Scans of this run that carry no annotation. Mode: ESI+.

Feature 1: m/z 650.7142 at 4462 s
strong (>30%): 328.3627 356.3878
medium (5-30%): 496.5807 632.6354 633.7091
weak (<5%): 329.2076 366.4096 370.4164 412.4832 492.6924

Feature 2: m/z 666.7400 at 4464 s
strong (>30%): 647.9641
medium (5-30%): 648.9568

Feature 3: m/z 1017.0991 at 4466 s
strong (>30%): 982.2109 999.2139 1000.1461
medium (5-30%): 689.7618 715.7458 941.2898 945.1036 957.0350 981.0753 1000.9067

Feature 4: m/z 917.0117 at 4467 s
strong (>30%): 899.0613 900.0511
medium (5-30%): 881.9326
weak (<5%): 851.6947 857.0565 858.9993 873.1726 881.0376 883.0270 909.0729

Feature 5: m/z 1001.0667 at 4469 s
strong (>30%): 966.2251 983.1431 984.1395
medium (5-30%): 643.8725 927.3430 940.9803 943.3005 948.2780 959.2191 985.0061

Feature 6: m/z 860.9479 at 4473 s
strong (>30%): 844.0186
medium (5-30%): 843.0944
weak (<5%): 300.3741 561.9470 576.7051 604.8586 800.7659 814.9320 825.2505 826.2751

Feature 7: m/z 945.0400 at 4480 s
strong (>30%): 928.0690
medium (5-30%): 927.0189
weak (<5%): 253.3150 676.9036 885.0438 885.9072 886.9836 909.3164 910.2045 925.8816

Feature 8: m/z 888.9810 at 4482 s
strong (>30%): 888.9908
medium (5-30%): 95.0856 870.9695
weak (<5%): 111.1173 132.9068 184.0725 193.0535 222.1727 300.3266 708.7542

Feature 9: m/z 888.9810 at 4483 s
strong (>30%): 871.1479 872.0798
medium (5-30%): 300.3365 605.8049 620.8312 734.9756 829.0079 845.9791 854.1443 870.2640

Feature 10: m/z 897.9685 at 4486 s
strong (>30%): 880.0503
medium (5-30%): 491.5982 603.8618 645.8138 701.9963 729.9940 814.0962 842.0923 871.1636 880.9647

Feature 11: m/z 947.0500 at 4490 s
strong (>30%): 929.2645 930.1385
medium (5-30%): 887.0750 928.4329
weak (<5%): 372.4274 874.1272 887.9305 903.0072 911.2313 912.1947

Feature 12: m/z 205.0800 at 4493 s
strong (>30%): 149.0349 187.2304 188.1197
medium (5-30%): 93.1038 95.0552 121.0369 145.1210 163.1400 164.0464 177.1725

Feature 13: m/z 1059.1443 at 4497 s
strong (>30%): 1006.3279 1024.3717 1041.2142 1042.1897
medium (5-30%): 715.5085 983.1359 985.0421 998.1912 1023.2517 1043.1813

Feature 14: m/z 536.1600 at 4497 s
strong (>30%): 149.0443 281.0501 299.0606 415.0350
medium (5-30%): 167.0549 221.0835 223.0627 341.0165 344.9750 359.0271

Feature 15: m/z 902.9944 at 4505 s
strong (>30%): 885.1927 886.1163
medium (5-30%): 590.7402 591.7923 603.7313 646.8247
weak (<5%): 647.7913 884.4611

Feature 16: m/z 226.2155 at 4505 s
strong (>30%): 166.1860 167.1959
medium (5-30%): 123.1466 141.1054 150.1606 155.1652 184.2071 208.1987
weak (<5%): 169.2206 193.1491

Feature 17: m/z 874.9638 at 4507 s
strong (>30%): 857.0618 858.0538
medium (5-30%): 562.8243 575.7125 590.7869 601.5933 618.8789 814.9413
weak (<5%): 563.7318 839.8739

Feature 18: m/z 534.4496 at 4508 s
strong (>30%): 516.5125 517.5045
medium (5-30%): 447.4487 474.4812 475.5078 476.4319 490.3192 498.6516 499.4232 526.0801

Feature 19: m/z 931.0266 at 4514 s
strong (>30%): 913.1919 914.1683
medium (5-30%): 618.8102 619.8080 646.9019 647.8347

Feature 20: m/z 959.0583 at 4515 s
strong (>30%): 959.0626
medium (5-30%): 95.0851 97.1009 109.1008 111.1167 123.1159 291.7596 636.6893 646.7293 863.6008

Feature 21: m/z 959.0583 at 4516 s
strong (>30%): 941.0992 942.1141
medium (5-30%): 924.1307
weak (<5%): 646.9048 659.7692 870.9868 875.0497 899.6947 901.2227 925.0924

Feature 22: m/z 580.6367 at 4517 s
strong (>30%): 562.7236 563.7664
medium (5-30%): 296.3484 312.3706 324.3647

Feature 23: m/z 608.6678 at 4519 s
strong (>30%): 590.8318 591.8144
medium (5-30%): 296.3865 352.4771

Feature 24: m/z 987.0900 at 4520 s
strong (>30%): 969.2792 970.1450
medium (5-30%): 926.8640 968.2433
weak (<5%): 225.2364 370.4390 927.8911 929.1715 951.1130 952.1306

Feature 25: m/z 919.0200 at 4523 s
strong (>30%): 901.0974 902.0215
medium (5-30%): 664.7972 804.4503 859.1219 859.9526 873.1888 883.5043 884.2380 900.3563

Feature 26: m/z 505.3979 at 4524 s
strong (>30%): 487.4754
medium (5-30%): 281.2909 283.1679 445.4261 447.3872 449.3566 461.5119 469.4552 488.3979 496.9142

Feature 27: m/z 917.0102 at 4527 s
strong (>30%): 899.0288 900.0704
medium (5-30%): 871.0603
weak (<5%): 591.6622 726.6783 859.0972 882.1304 887.0693 888.2064 900.8129

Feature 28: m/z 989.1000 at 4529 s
strong (>30%): 971.4956 972.1868
medium (5-30%): 928.9718 952.5835 953.9078 970.6842
weak (<5%): 894.0643 895.7410 931.4237 959.0494

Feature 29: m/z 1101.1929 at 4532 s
strong (>30%): 1066.3827 1083.3749 1084.2343
medium (5-30%): 1026.0258 1042.1743 1043.3397 1048.3875 1064.6875 1082.5760 1085.1520

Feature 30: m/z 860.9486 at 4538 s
strong (>30%): 296.3299 300.3248 356.3872 860.9481
medium (5-30%): 282.3144 328.3561 338.3766 352.3921 842.9377
weak (<5%): 298.3088

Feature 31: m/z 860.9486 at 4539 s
strong (>30%): 300.3337 356.4062 843.0647 844.0193
medium (5-30%): 296.3695 301.3705 328.3953 357.4320
weak (<5%): 604.8492

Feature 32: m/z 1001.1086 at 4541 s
strong (>30%): 983.3052 984.0820
medium (5-30%): 940.9984 943.0790 943.8607 959.1293 966.1443 971.1947 985.0325 992.3823

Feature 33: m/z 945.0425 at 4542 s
strong (>30%): 945.0463
medium (5-30%): 95.0855 97.1009 111.1168 520.3828 745.2641 831.5217
weak (<5%): 159.7990 290.7214 700.0004

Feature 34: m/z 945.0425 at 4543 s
strong (>30%): 928.1035
medium (5-30%): 926.5573 927.2777
weak (<5%): 300.3375 309.3196 338.3306 354.4304 885.7096 906.5565 928.7263

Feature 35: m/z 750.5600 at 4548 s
strong (>30%): 300.3042 301.3546 302.2685 339.3941 577.7015 661.9611 732.6403 733.5996
medium (5-30%): 690.6691 715.0868

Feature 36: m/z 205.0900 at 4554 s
strong (>30%): 149.0481 187.2287
medium (5-30%): 109.1161 123.1540 145.1671 161.1416 164.0864 188.0758
weak (<5%): 57.0831 147.0523

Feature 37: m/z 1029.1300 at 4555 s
strong (>30%): 1011.2072 1012.1720
medium (5-30%): 741.9247 887.1929 955.0087 969.8167 971.7780 979.2239 985.3182 998.7990

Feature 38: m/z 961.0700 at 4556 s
strong (>30%): 647.8876 942.2120 943.2335 943.9775
medium (5-30%): 646.8750 648.8242 925.9707 944.8844

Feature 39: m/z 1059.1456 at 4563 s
strong (>30%): 201.1263
medium (5-30%): 169.0241 173.0952 204.2095 219.1401 259.2044 363.9829 399.3965 662.7847 668.1004

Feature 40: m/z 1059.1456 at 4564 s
strong (>30%): 1042.2261
medium (5-30%): 1041.1210
weak (<5%): 760.0242 776.9424 824.6998 1000.0117 1006.2562 1024.1710 1043.2666 1047.2861

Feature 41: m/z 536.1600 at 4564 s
strong (>30%): 149.0443 281.0501 299.0606 415.0349
medium (5-30%): 167.0548 221.0835 223.0627 344.9752 359.0273 503.1056

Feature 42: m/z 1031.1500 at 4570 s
strong (>30%): 1013.1676 1014.2578
medium (5-30%): 695.9603 750.2389 957.1862 971.0183 987.7432 1003.5078 1015.0184 1023.1681

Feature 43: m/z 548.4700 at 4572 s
strong (>30%): 106.8847 109.1006 120.9950 133.0855 164.0671 185.1120 193.0179 311.1212 441.0141 456.5215

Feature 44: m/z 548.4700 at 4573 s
strong (>30%): 475.4122 530.5042 531.3925
medium (5-30%): 306.2452 488.3334 489.2856 490.4458 505.4866 512.5350 513.3803

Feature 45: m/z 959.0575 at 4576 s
strong (>30%): 941.1104 942.1232
medium (5-30%): 646.9249 647.9426
weak (<5%): 688.9733 943.1807

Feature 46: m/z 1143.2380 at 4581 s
strong (>30%): 891.5714 1125.3298
medium (5-30%): 781.7350 997.6506 1043.9932 1054.3845 1068.1445 1082.0699 1114.4568 1134.6768

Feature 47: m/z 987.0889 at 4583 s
strong (>30%): 987.0928
medium (5-30%): 97.1009 111.1163 674.7490
weak (<5%): 109.1007 125.1316 177.1372 283.2154 650.3258 969.0929

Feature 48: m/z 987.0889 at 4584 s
strong (>30%): 970.1741
medium (5-30%): 968.4705 969.3500
weak (<5%): 912.7887 927.2062 928.1350 941.2036 944.4353 951.1436 952.1439

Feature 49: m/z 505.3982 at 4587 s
strong (>30%): 487.5028
medium (5-30%): 283.1539 391.4460 417.1559 443.7052 445.3571 446.2322 447.2657 469.3969 488.4823

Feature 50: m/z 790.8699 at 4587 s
strong (>30%): 300.3249
medium (5-30%): 184.0725 338.3766 534.5967 790.8795
weak (<5%): 121.0280 185.0770 282.3147 328.3571 772.8549

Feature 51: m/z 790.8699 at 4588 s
strong (>30%): 300.3509
medium (5-30%): 605.6925 772.8015 773.7545
weak (<5%): 282.2992 534.6357 591.5542 649.6447 660.8217 703.0750

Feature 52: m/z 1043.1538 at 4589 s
strong (>30%): 1025.0413 1026.1173
medium (5-30%): 637.3748 715.8345 758.9078 791.5743 830.8674 983.1130 984.2101 1007.9292

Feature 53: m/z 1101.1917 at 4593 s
strong (>30%): 1084.2965
medium (5-30%): 1083.1222
weak (<5%): 815.0391 1027.1788 1041.3027 1042.0361 1042.9995 1048.3525 1066.3145 1085.0476

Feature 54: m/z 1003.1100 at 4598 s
strong (>30%): 943.1005 985.2415 986.2356
medium (5-30%): 719.2097 809.8289 829.6588 918.0121 943.9276 968.2972 994.0968

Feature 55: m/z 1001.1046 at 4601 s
strong (>30%): 983.0551 984.2446
medium (5-30%): 562.6928 903.8947 940.9891 941.9196 955.3512 957.8900 966.3448 985.4006

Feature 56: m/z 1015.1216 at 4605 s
strong (>30%): 955.9727 997.0856 998.1071
medium (5-30%): 536.2651 715.9537 895.1581 955.1156 957.0454 969.5460 1006.5828

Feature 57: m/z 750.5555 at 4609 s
strong (>30%): 390.3453 732.6010 733.6195
medium (5-30%): 364.3593 387.2495 550.0214 577.7064 690.5178 691.5775 734.8651

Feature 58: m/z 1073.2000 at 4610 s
strong (>30%): 1055.1385 1056.1904
medium (5-30%): 762.7141 973.3357 988.6624 1010.1687 1013.0607 1014.0656 1030.1884 1041.8479

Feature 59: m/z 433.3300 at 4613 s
strong (>30%): 98.9839
medium (5-30%): 208.9524 210.9495 320.9178
weak (<5%): 109.1009 123.1166 149.0224 165.1627 212.9458 322.9141

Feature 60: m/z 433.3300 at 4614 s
strong (>30%): 141.1118 275.2258 289.0815 320.9651 322.9531 415.4802
medium (5-30%): 127.0884 149.0387 293.2888 416.4037

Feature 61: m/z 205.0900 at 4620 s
strong (>30%): 149.1844 187.1878
medium (5-30%): 135.1806 145.0996 147.1919 159.1324 161.1411 177.2230 188.1349 190.9841

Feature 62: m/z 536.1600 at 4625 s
strong (>30%): 149.0444 281.0502 299.0608 415.0351
medium (5-30%): 167.0549 221.0837 223.0628 341.0165 344.9752 359.0273

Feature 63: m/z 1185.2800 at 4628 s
strong (>30%): 1125.1665 1148.8732 1150.4025 1167.4396 1168.7159 1176.6339
medium (5-30%): 695.4415 931.2323 965.2318 1149.6642

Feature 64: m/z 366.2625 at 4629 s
strong (>30%): 348.3073 349.2441
medium (5-30%): 254.1447 306.3195 308.3215 320.2630 322.3058 324.2615 330.3209 331.1995

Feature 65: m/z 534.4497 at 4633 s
strong (>30%): 516.5895 517.4037
medium (5-30%): 473.9713 475.5119 476.3719 477.3345 492.5809 499.5323 518.3403 525.0256

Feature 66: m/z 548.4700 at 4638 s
strong (>30%): 475.4608 530.5443 531.4580
medium (5-30%): 362.2894 430.3741 436.3172 471.4113 488.5273 513.4646 529.7554

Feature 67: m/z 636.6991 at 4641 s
strong (>30%): 618.7759 619.7765
medium (5-30%): 324.3617 368.4252
weak (<5%): 578.5124 581.2423

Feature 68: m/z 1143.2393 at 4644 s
strong (>30%): 891.8531 1004.2979 1114.2963 1125.4006 1126.5073
medium (5-30%): 927.6005 1009.1084 1035.2128 1083.9850 1090.4874

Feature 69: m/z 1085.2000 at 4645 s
strong (>30%): 1026.1140 1067.2628 1068.2944
medium (5-30%): 751.8989 829.6530 1025.1918 1050.5997 1051.8890 1055.3342 1069.2635

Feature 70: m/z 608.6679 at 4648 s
strong (>30%): 590.7885 591.7764
medium (5-30%): 296.3433 352.4191
weak (<5%): 353.3907

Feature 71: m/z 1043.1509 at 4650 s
strong (>30%): 983.4205 1025.2021 1026.3486
medium (5-30%): 682.4861 740.0605 937.0725 954.0350 965.4301 1008.1122 1034.3055

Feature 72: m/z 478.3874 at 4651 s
strong (>30%): 460.5210 461.3853
medium (5-30%): 391.2484 418.3913 420.2871 433.4214 436.2979 437.2006 443.3201 459.6765

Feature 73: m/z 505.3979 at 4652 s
strong (>30%): 487.4359
medium (5-30%): 281.1755 283.2439 417.2447 445.4347 461.4560 469.5626 488.4275 489.2115 497.0403

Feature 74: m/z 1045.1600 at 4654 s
strong (>30%): 1027.2296 1028.2363
medium (5-30%): 420.2691 786.9531 917.2159 918.7681 948.2281 960.7339 985.0447 991.7715

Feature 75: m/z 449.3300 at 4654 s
strong (>30%): 141.1261 142.1121 289.1337 290.1527 291.1495 309.2691 431.3607 433.1466
medium (5-30%): 85.0671 432.4388

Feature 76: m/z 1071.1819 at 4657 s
strong (>30%): 1053.6897 1054.4591
medium (5-30%): 782.2903 783.2250 813.8218 1011.5267 1013.0007 1026.2450 1027.1415 1052.6270

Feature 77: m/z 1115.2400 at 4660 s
strong (>30%): 418.4313 724.0453 731.7174 1097.5284 1098.2378
medium (5-30%): 470.5522 549.6749 972.0510 1030.5095 1056.0374

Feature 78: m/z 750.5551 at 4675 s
strong (>30%): 595.7455 596.8329 732.6510 733.7042
medium (5-30%): 364.3797 387.3107 390.3348 690.5894 707.8107 714.6200

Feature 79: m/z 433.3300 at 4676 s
strong (>30%): 98.9839
medium (5-30%): 208.9520 210.9493
weak (<5%): 109.1018 149.0226 212.9459 320.9180 322.9150 433.3253

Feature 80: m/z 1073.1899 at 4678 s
strong (>30%): 1055.1635 1056.2456
medium (5-30%): 886.0421 922.8409 942.2314 1012.0348 1012.9789 1013.8785 1038.4872 1063.8463

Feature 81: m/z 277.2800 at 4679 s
strong (>30%): 132.1341 146.1467
medium (5-30%): 259.2249
weak (<5%): 149.0720 203.2240 217.2093 219.1802 235.2805 260.2092

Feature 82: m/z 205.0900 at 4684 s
strong (>30%): 149.1057 164.1062 187.1706
medium (5-30%): 145.1592 147.0998 161.1606 177.2152 188.0891
weak (<5%): 85.1070 134.9975

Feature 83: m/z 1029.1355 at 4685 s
strong (>30%): 1012.2714 1029.1495
medium (5-30%): 968.6520 969.8730 1010.9131
weak (<5%): 701.5402 758.6512 887.9479 971.0403 1020.8385

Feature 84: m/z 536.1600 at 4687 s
strong (>30%): 149.0444 281.0501 299.0606 415.0349
medium (5-30%): 167.0549 221.0835 344.9753 359.0272 476.8685 503.1056

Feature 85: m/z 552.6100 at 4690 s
strong (>30%): 534.7374 535.7019
medium (5-30%): 297.3306 492.5146 496.4014

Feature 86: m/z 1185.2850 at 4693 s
strong (>30%): 1168.4188
medium (5-30%): 611.7109 729.5995 851.6027 991.8875 1015.0072 1125.1591 1126.2432 1143.0350 1167.1705

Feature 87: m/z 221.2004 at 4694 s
strong (>30%): 161.0238 203.1771
medium (5-30%): 118.1420 149.1220 163.1469 165.0786 175.1565 179.1070 193.1227 204.1721

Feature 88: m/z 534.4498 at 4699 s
strong (>30%): 516.5056 517.5092
medium (5-30%): 296.3217 385.2503 449.3134 474.3287 475.0356 476.1635 477.2598 492.4431

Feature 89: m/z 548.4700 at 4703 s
strong (>30%): 475.4129 530.4415 531.4678
medium (5-30%): 419.4165 464.1465 471.3303 474.5745 488.3838 489.3612 490.4417

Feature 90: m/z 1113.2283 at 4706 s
strong (>30%): 577.6664 683.8627 757.9645 822.9594 1036.4744 1054.0602 1062.8822 1069.2996 1095.9957 1104.3099

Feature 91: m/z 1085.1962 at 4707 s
strong (>30%): 1067.2892 1068.2231
medium (5-30%): 580.6292 766.8950 1024.2356 1025.9095 1026.5104 1049.1464 1050.2930 1069.2949

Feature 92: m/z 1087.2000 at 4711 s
strong (>30%): 1069.2338 1070.2883 1087.2108
medium (5-30%): 697.4826 768.8938 834.8298 925.9817 1027.3889 1041.1647 1078.3953

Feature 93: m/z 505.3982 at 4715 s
strong (>30%): 487.5566
medium (5-30%): 281.1695 283.1411 417.2831 445.4578 446.3761 447.4356 469.4387 488.4261 497.2937

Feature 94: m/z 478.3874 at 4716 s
strong (>30%): 419.4571 460.4321 461.3376
medium (5-30%): 393.2310 417.4058 418.3876 420.2706 421.3095 436.8951 459.6571

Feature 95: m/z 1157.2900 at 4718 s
strong (>30%): 1095.5759 1099.1052 1139.3320 1140.2042
medium (5-30%): 809.7886 844.3002 891.5690 1025.6588 1056.7395 1060.4111

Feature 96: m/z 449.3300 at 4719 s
strong (>30%): 141.0677 142.1864 289.2745 290.1674 291.1387 431.3509
medium (5-30%): 308.2597 309.2909 389.3423 391.3586

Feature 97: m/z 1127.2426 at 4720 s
strong (>30%): 1084.8867 1109.2948 1110.2772 1118.3209
medium (5-30%): 530.6910 560.7390 792.0012 1053.3218 1068.1245 1119.2437

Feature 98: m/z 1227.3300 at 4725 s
strong (>30%): 1209.7573 1210.4701
medium (5-30%): 907.4999 1155.4851 1167.3114 1191.1943 1196.7284
weak (<5%): 789.7064 944.0350 1211.4972

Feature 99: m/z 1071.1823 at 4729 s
strong (>30%): 1053.0087 1054.2485
medium (5-30%): 758.6000 787.1694 921.2085 986.6650 1011.4369 1024.0608 1035.7498 1039.0909

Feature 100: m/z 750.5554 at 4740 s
strong (>30%): 732.6803
medium (5-30%): 364.2632 387.2471 390.3124 609.7551 665.3560 690.5315 692.7916 705.7002 733.4064

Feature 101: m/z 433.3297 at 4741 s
strong (>30%): 98.9840
medium (5-30%): 208.9522 210.9495
weak (<5%): 95.0852 109.1008 123.1163 149.0229 212.9462 320.9185

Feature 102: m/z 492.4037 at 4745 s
strong (>30%): 447.4099 457.4887 474.4456 475.3560
medium (5-30%): 343.2255 350.2264 432.1938 434.3634 451.2740 456.5092

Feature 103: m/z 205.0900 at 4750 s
strong (>30%): 149.1160 160.9689 164.0888 177.2075 188.1950
medium (5-30%): 137.1833 146.0392 162.1150

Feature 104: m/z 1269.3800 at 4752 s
strong (>30%): 1252.5361
medium (5-30%): 779.0148 936.0837 986.9287 1184.5715 1193.8835 1195.1482 1209.4766 1222.3171 1251.2795

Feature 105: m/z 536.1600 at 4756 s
strong (>30%): 149.0444 281.0503 299.0608 415.0352
medium (5-30%): 167.0549 221.0838 223.0628 344.9753 359.0274 476.8686

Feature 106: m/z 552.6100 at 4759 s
strong (>30%): 534.6956 535.7064
medium (5-30%): 297.3244 313.2631 492.4189 496.3862

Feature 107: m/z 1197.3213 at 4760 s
strong (>30%): 835.6787 897.0457 1083.1869 1121.0699 1123.8921 1137.4153 1154.5471 1155.1671 1161.5625 1179.3303

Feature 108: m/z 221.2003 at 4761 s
strong (>30%): 203.1475
medium (5-30%): 133.1145 137.1210 150.1522 161.1472 163.1982 165.1407 179.0726 193.2213 204.0476

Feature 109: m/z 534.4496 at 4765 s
strong (>30%): 516.4235 517.4528
medium (5-30%): 385.2058 449.3867 473.7286 476.4500 477.4891 498.4763 499.4094 518.2067

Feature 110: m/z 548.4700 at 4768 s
strong (>30%): 475.4724 530.5321 531.4596
medium (5-30%): 362.2963 471.3996 488.4720 489.4284 490.3789 505.4027 513.5695

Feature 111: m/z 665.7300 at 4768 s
strong (>30%): 665.7338
medium (5-30%): 352.3922
weak (<5%): 353.3953 356.3866 357.3909 646.7194 647.7240

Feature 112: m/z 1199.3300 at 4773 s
strong (>30%): 519.7786 1140.0609 1141.1824 1164.1647 1181.2433 1182.0522
medium (5-30%): 656.2310 915.2922 988.1160 1156.5293

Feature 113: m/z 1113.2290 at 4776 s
strong (>30%): 808.9263 829.0701 927.9011 962.0818 1012.4972 1049.1207 1071.5938 1092.9949 1095.3126 1096.4797

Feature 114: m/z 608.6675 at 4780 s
strong (>30%): 590.8164 591.7881
medium (5-30%): 296.3635 552.4386

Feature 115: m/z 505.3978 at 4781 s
strong (>30%): 445.2094 487.4351
medium (5-30%): 283.1905 343.1223 417.2161 420.1990 446.3430 469.4078 488.4641 497.0085

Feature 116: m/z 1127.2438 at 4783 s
strong (>30%): 1085.5040 1109.2539 1110.2137
medium (5-30%): 618.8105 978.3113 983.9136 993.4021 1039.0756 1066.2242 1083.6085

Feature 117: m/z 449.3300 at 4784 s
strong (>30%): 141.1299 142.1324 289.2838 290.2372 291.2333 431.4272
medium (5-30%): 85.0786 309.2483 389.2917 432.3542

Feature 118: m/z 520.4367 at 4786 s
strong (>30%): 502.4498 503.3852
medium (5-30%): 371.1760 460.3811 461.2968 462.3748 484.5617 504.4088
weak (<5%): 349.3422 435.2198

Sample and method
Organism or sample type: Homo sapiens
Mass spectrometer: LTQ Orbitrap Velos
Material: primary lung fibroblasts
Time: 0 h
Method: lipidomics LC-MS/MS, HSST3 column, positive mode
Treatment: icMERS-CoV infection
Study: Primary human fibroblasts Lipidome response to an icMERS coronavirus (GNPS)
